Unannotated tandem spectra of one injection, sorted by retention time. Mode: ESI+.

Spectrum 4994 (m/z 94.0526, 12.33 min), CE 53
52.0185;99.1
53.0263;100.0
54.1796;54.8
55.2080;56.5
87.9396;68.9

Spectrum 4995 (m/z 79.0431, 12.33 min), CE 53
51.6868;4.3
52.0186;100.0
53.7218;3.8
53.8709;3.6
64.7202;3.9
66.0340;5.6
79.0416;5.5

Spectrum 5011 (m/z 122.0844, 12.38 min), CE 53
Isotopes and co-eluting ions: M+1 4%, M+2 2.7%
75.0757;100.0
79.0543;2.7
105.0699;9.7
122.0845;18.2

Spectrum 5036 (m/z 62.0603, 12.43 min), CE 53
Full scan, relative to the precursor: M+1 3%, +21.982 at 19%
50.2924;5.0
51.0448;4.9
59.6563;5.7
62.0603;100.0

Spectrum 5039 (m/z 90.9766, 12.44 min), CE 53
50.0157;16.3
72.0724;16.0
73.0842;100.0

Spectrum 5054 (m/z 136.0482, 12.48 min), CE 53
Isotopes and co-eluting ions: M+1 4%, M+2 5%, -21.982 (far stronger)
89.0911;49.4
91.0542;79.6
119.0356;100.0

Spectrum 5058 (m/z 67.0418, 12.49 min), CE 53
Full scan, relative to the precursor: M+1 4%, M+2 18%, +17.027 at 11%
55.9591;100.0

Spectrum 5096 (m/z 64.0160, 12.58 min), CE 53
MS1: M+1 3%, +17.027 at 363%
51.5736;22.7
56.8300;25.3
64.0185;100.0

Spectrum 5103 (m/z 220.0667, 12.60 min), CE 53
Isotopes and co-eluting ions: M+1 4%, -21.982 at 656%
87.9768;22.5
151.8900;21.9
161.2031;25.6
170.1556;25.0
177.0619;37.8
220.0669;100.0

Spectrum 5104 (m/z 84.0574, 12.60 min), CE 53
50.0024;47.6
56.0497;100.0
84.0556;75.7

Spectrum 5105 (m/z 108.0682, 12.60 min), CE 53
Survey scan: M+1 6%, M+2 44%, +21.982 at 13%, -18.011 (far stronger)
59.5998;36.0
61.8293;43.6
62.9999;100.0
77.8480;39.0
86.3443;46.8
106.2448;42.6

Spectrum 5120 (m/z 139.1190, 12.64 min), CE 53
74.0865;15.3
77.0272;6.3
92.1103;100.0
93.0447;4.7
121.0399;9.1

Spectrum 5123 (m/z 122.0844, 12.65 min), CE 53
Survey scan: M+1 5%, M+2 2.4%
59.0681;27.7
66.9606;5.6
72.0490;5.4
77.0913;100.0
77.9865;5.3
81.0243;4.9

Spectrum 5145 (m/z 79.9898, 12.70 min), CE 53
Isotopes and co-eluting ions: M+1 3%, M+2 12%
54.0156;89.5
70.9459;100.0

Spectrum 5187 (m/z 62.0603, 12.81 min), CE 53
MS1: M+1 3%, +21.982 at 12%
51.0725;5.2
62.0603;100.0

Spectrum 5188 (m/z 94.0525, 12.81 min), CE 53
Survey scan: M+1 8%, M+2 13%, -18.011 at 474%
51.1965;52.6
52.0186;100.0
88.9178;62.9

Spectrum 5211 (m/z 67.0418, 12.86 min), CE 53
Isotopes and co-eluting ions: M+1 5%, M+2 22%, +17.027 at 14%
51.1823;86.9
62.1367;100.0

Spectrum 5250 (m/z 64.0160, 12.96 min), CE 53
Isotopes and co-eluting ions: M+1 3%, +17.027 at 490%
56.6948;30.9
58.3809;30.4
61.2416;37.6
64.0185;100.0

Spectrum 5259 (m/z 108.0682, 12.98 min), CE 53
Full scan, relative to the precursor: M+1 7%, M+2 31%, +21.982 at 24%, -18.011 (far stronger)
62.9998;100.0
92.0004;44.5

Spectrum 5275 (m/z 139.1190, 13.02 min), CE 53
74.0869;16.5
75.9319;5.8
92.1103;100.0
96.8634;7.3
121.0393;14.2

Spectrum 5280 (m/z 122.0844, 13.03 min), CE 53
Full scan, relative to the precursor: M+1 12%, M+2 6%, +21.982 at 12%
59.0679;43.1
59.9242;6.6
77.0913;100.0
81.9011;8.0
84.1184;7.1

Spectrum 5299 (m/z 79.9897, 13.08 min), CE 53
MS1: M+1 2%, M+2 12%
51.8644;83.7
58.1688;91.1
61.8244;94.7
67.5528;100.0

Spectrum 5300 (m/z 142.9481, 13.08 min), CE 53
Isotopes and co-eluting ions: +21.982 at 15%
55.9857;62.8
57.9722;64.7
61.0288;100.0
92.0012;83.4
95.0668;76.0

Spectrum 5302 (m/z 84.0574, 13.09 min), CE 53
56.1059;72.7
69.3820;83.1
71.9448;83.1
79.4363;100.0

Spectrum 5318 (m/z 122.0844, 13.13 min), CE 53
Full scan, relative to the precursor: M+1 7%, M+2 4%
75.0757;100.0
79.0543;4.6
92.0030;2.6
95.0491;2.1
105.0699;10.8
122.0845;10.6

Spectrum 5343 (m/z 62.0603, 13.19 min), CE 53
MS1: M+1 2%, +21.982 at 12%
52.1882;7.1
62.0603;100.0

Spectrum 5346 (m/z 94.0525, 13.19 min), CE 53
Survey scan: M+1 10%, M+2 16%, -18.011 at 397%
52.0185;100.0
57.3496;53.4
64.9532;58.2
71.2539;54.5
77.0717;50.3
79.1260;50.8
87.8417;63.8

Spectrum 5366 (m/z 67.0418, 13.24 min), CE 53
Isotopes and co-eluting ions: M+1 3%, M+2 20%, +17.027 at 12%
50.4770;98.2
51.7374;85.6
58.6109;100.0

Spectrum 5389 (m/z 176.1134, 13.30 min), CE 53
70.0654;12.2
101.0695;7.5
111.0813;42.1
129.1048;100.0
159.0775;11.2

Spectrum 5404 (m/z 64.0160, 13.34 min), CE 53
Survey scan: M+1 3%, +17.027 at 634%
50.4205;58.3
54.8767;49.7
62.0354;58.6
64.0187;100.0

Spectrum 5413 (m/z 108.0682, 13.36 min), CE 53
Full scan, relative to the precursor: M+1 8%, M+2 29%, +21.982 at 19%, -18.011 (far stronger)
50.6024;94.4
51.3607;88.7
53.4739;91.1
54.1992;81.1
62.9999;98.9
82.1688;100.0

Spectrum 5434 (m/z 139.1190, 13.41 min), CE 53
74.0866;6.8
92.1104;100.0
98.0596;7.3
121.0397;8.6

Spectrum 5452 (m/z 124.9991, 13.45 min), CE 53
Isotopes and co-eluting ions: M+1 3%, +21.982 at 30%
58.0738;13.2
60.0569;100.0
78.0672;96.2
78.9528;15.3
84.0444;40.6
107.0659;18.5
110.0358;23.0

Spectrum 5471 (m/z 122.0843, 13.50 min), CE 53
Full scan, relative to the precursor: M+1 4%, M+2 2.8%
75.0757;100.0
77.0894;2.0
79.0544;2.1
92.0013;4.1
95.0489;2.4
105.0702;11.3
122.0846;16.6

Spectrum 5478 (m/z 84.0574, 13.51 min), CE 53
54.0585;93.3
56.0499;100.0

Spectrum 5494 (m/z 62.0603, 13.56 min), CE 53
62.0603;100.0

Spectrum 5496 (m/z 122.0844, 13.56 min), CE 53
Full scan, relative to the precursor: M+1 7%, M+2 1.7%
59.0679;31.9
66.8460;6.4
70.5849;6.6
77.0913;100.0
97.0467;7.1

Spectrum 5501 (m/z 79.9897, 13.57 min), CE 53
50.1041;100.0
67.5799;78.8
75.1805;84.4

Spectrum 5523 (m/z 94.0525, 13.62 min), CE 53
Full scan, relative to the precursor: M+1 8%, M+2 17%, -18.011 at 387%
52.0186;100.0
71.0497;77.6
74.7724;79.5

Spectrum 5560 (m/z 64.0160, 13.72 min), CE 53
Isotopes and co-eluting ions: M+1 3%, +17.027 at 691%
56.6905;29.6
58.0103;37.7
58.8840;32.1
64.0184;100.0

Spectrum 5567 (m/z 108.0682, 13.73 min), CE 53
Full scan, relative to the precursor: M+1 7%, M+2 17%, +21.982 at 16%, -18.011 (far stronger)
57.1345;56.1
59.1618;59.2
62.9997;100.0
66.5828;61.9
70.0475;64.5
70.5743;62.7
71.1885;60.5
83.6687;61.4

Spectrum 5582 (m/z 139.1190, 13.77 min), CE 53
74.0866;8.5
81.0443;7.4
92.1103;100.0
98.0602;9.3
121.0401;10.9
121.0866;7.5

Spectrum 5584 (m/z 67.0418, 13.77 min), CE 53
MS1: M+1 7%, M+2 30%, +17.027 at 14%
60.9532;100.0
64.6363;97.2

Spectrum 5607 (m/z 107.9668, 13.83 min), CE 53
50.1055;79.7
60.4155;86.8
75.2240;100.0

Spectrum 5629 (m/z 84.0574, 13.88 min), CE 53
56.0498;100.0

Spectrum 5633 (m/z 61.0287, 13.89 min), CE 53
50.7194;67.0
52.7406;70.4
55.9673;77.6
58.1245;81.8
61.0287;100.0

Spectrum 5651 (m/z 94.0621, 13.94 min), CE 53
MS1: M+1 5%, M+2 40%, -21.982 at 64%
52.0187;100.0
52.0376;71.4
53.1733;61.9
54.6504;64.4
63.6246;85.8
65.6304;66.2
68.2931;70.3
92.0048;92.9
92.4357;78.9

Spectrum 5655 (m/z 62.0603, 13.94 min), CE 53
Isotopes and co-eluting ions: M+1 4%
50.9136;7.7
56.4466;8.4
62.0603;100.0

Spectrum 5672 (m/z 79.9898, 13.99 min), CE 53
50.1200;72.1
50.8309;71.8
53.8000;71.7
53.9673;72.1
61.1810;80.9
64.0628;82.4
64.6869;100.0

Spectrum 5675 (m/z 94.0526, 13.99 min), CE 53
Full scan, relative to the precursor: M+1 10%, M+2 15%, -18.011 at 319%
52.0186;82.0
53.0263;83.3
62.9979;62.8
92.0037;100.0

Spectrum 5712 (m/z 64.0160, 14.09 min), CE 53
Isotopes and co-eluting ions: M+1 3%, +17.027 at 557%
52.8559;36.5
53.6457;33.8
56.4135;35.3
64.0186;100.0

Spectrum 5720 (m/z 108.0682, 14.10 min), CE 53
68.9927;35.5
92.0002;51.4
92.0053;100.0

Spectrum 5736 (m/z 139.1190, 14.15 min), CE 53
73.8767;7.3
92.1102;100.0
93.8926;7.8
112.9531;8.4
121.0396;19.4

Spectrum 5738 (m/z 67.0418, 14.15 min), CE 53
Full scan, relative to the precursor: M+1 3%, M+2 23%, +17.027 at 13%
60.0796;100.0

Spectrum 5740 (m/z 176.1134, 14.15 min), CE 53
50.0711;6.9
51.0156;6.2
83.9382;8.6
98.0782;10.2
111.0748;10.0
111.0817;35.5
129.1046;100.0
159.0773;9.3

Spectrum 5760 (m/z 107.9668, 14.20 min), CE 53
57.8844;73.8
59.1475;79.5
61.4039;74.4
63.3738;84.6
75.6100;85.7
92.0048;100.0

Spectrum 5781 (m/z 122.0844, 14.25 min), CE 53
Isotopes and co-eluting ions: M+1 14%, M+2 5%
75.0757;100.0
79.0542;3.1
92.0028;2.4
105.0700;15.2
122.0846;19.5

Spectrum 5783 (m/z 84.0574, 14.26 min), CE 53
56.0497;100.0
84.0560;95.7

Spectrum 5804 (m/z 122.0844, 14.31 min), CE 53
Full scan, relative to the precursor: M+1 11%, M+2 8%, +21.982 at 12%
51.6028;7.3
59.0679;29.2
77.0913;100.0
114.9489;9.2

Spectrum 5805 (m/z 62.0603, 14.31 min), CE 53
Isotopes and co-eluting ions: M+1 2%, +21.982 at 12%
60.4412;7.6
62.0603;100.0

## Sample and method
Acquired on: Thermo Q Exactive Orbitrap
Study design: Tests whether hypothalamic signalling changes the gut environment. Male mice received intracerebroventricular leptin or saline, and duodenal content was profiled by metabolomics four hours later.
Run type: pooled QC
Sample: chromatography: HILIC; Merck SeQuant ZIC-HILIC (150 x 2.1 mm, 5 µm); material: Duodenum; treatment group: Quality Control; sample source: Quality Control
Dataset: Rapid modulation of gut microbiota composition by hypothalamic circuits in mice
